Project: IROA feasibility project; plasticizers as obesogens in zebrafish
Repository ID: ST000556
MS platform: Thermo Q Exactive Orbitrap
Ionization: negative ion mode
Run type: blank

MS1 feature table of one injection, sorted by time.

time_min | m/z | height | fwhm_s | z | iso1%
16.79 | 118.992 | 2.3e4 | 59 | - | -
16.79 | 142.982 | 6.1e3 | 7 | - | -
16.79 | 111.007 | 4.7e3 | 1 | - | -
16.80 | 91.030 | 2.0e4 | 12 | - | -
16.80 | 108.031 | 6.0e3 | 3 | - | -
16.80 | 434.862 | 5.0e3 | 3 | - | -
16.81 | 742.544 | 6.4e3 | 3 | - | -
16.82 | 444.892 | 6.2e3 | 2 | - | -
16.82 | 803.195 | 5.6e3 | 3 | 1 | 78
16.82 | 296.890 | 1.2e4 | 87 | - | -
16.82 | 743.543 | 4.7e3 | 5 | - | -
16.82 | 208.073 | 4.5e3 | 3 | - | -
16.83 | 240.928 | 1.3e4 | 52 | - | -
16.83 | 112.955 | 6.7e3 | 31 | - | -
16.83 | 942.368 | 5.8e3 | 13 | - | -
16.83 | 172.958 | 5.2e3 | 3 | - | -
16.83 | 172.941 | 5.6e3 | 4 | - | -
16.83 | 580.867 | 4.7e3 | 4 | - | -
16.83 | 75.008 | 4.5e3 | 3 | - | -
16.84 | 238.931 | 3.4e4 | 127 | - | -
16.84 | 83.036 | 1.3e4 | 4 | - | -
16.84 | 164.957 | 5.6e3 | 6 | - | -
16.84 | 138.987 | 4.9e3 | 1 | - | -
16.85 | 925.383 | 2.0e4 | 26 | - | -
16.85 | 777.550 | 5.8e3 | 3 | - | -
16.85 | 742.535 | 7.9e3 | 5 | - | -
16.85 | 498.216 | 6.4e3 | 4 | - | -
16.86 | 306.919 | 3.3e4 | 160 | - | -
16.86 | 951.238 | 5.5e3 | 3 | 1 | 88
16.87 | 112.953 | 6.0e3 | 18 | - | -
16.87 | 230.900 | 5.8e3 | 3 | - | -
16.87 | 830.583 | 1.6e4 | 17 | - | -
16.87 | 168.989 | 7.9e3 | 17 | - | -
16.87 | 568.840 | 6.2e3 | 9 | - | -
16.87 | 128.959 | 5.7e3 | 6 | - | -
16.88 | 298.887 | 8.9e3 | 19 | - | -
16.88 | 943.205 | 5.1e3 | 2 | - | -
16.89 | 94.980 | 8.4e3 | 5 | - | -
16.89 | 818.546 | 6.0e3 | 4 | - | -
16.89 | 293.176 | 5.0e3 | 3 | - | -
16.90 | 228.994 | 4.6e3 | 3 | - | -
16.90 | 111.007 | 4.6e3 | 2 | - | -
16.90 | 94.925 | 1.0e4 | 24 | - | -
16.90 | 178.842 | 9.5e3 | 16 | - | -
16.90 | 491.181 | 5.1e3 | 3 | - | -
16.90 | 187.097 | 4.9e3 | 4 | - | -
16.91 | 121.944 | 1.7e4 | 28 | - | -
16.91 | 92.928 | 1.5e4 | 10 | - | -
16.91 | 646.859 | 5.8e3 | 2 | - | -
16.91 | 159.043 | 4.8e3 | 4 | - | -
16.91 | 297.047 | 4.8e3 | 2 | - | -
16.91 | 83.036 | 1.3e4 | 7 | - | -
16.91 | 82.971 | 9.7e3 | 15 | - | -
16.91 | 137.987 | 8.6e3 | 22 | - | -
16.91 | 108.031 | 7.7e3 | 3 | - | -
16.91 | 917.346 | 6.2e3 | 3 | 1 | 75
16.91 | 953.230 | 4.8e3 | 4 | - | -
16.91 | 115.003 | 4.8e3 | 1 | - | -
16.92 | 104.954 | 3.9e4 | 110 | - | -
16.92 | 141.067 | 2.1e4 | 24 | - | -
16.92 | 87.008 | 1.1e4 | 15 | - | -
16.93 | 114.990 | 1.6e4 | 26 | - | -
16.93 | 927.376 | 1.3e4 | 26 | - | -
16.93 | 795.531 | 5.7e3 | 6 | - | -
16.93 | 141.020 | 5.4e3 | 3 | - | -
16.93 | 196.025 | 1.1e4 | 20 | 1 | 18
16.93 | 562.897 | 7.6e3 | 3 | - | -
16.93 | 775.549 | 5.2e3 | 5 | - | -
16.93 | 512.879 | 4.5e3 | 4 | - | -
16.94 | 176.843 | 9.7e3 | 18 | - | -
16.94 | 218.987 | 7.1e3 | 18 | - | -
16.94 | 926.386 | 1.1e4 | 19 | - | -
16.94 | 84.990 | 1.0e4 | 19 | - | -
16.94 | 108.031 | 8.9e3 | 2 | - | -
16.94 | 293.176 | 5.5e3 | 2 | - | -
16.94 | 137.967 | 5.4e3 | 1 | - | -
16.94 | 170.047 | 4.8e3 | 3 | - | -
16.94 | 831.583 | 4.7e3 | 5 | - | -
16.94 | 162.982 | 3.7e4 | 28 | - | -
16.94 | 194.988 | 5.8e3 | 3 | - | -
16.94 | 174.002 | 4.7e3 | 3 | - | -
16.94 | 144.020 | 4.6e3 | 2 | - | -
16.95 | 96.969 | 2.2e4 | 118 | - | -
16.95 | 92.928 | 1.4e4 | 5 | - | -
16.95 | 501.209 | 7.3e3 | 8 | - | -
16.95 | 92.007 | 2.1e4 | 91 | - | -
16.95 | 774.546 | 1.1e4 | 8 | - | -
16.95 | 154.037 | 7.9e3 | 18 | - | -
16.95 | 952.240 | 5.2e3 | 3 | - | -
16.96 | 91.030 | 2.3e4 | 9 | - | -
16.96 | 80.974 | 2.0e4 | 28 | - | -
16.96 | 211.046 | 6.2e3 | 2 | - | -
16.96 | 212.979 | 7.4e3 | 3 | - | -
16.97 | 89.024 | 1.5e4 | 14 | - | -
16.97 | 939.534 | 8.3e3 | 15 | - | -
16.97 | 803.195 | 5.7e3 | 3 | - | -
16.97 | 794.531 | 1.2e4 | 13 | - | -
16.97 | 872.557 | 8.9e3 | 14 | - | -
16.97 | 928.381 | 7.8e3 | 4 | - | -
16.97 | 928.515 | 4.4e3 | 3 | - | -
